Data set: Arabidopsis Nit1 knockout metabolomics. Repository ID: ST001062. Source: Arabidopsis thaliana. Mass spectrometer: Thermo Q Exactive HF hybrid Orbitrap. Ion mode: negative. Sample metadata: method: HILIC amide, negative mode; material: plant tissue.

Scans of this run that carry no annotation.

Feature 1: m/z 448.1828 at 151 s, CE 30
peakList = [
    (61.987, 100)
]

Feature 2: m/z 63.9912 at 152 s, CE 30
peakList = [
    (63.991, 100)
]

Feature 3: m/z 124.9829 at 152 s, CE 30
peakList = [
    (61.987, 100),
    (95.343, 22),
    (93.559, 21),
    (120.210, 20),
    (66.727, 19),
    (59.707, 19),
    (50.714, 17)
]

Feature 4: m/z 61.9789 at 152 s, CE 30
peakList = [
    (61.987, 100)
]

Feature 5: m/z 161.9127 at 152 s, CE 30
peakList = [
    (115.920, 100),
    (161.913, 30),
    (61.987, 10)
]

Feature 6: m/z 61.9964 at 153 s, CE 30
peakList = [
    (61.987, 100)
]

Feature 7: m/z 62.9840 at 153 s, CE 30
peakList = [
    (62.984, 100),
    (62.991, 31)
]

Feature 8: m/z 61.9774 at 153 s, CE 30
peakList = [
    (61.987, 100)
]

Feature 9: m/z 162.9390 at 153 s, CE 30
peakList = [
    (61.987, 100),
    (116.920, 16)
]

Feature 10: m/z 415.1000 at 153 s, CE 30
peakList = [
    (61.987, 100)
]

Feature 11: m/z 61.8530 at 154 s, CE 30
peakList = [
    (61.987, 100)
]

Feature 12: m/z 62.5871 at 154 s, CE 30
peakList = [
    (61.987, 100),
    (62.984, 3),
    (62.991, 1)
]
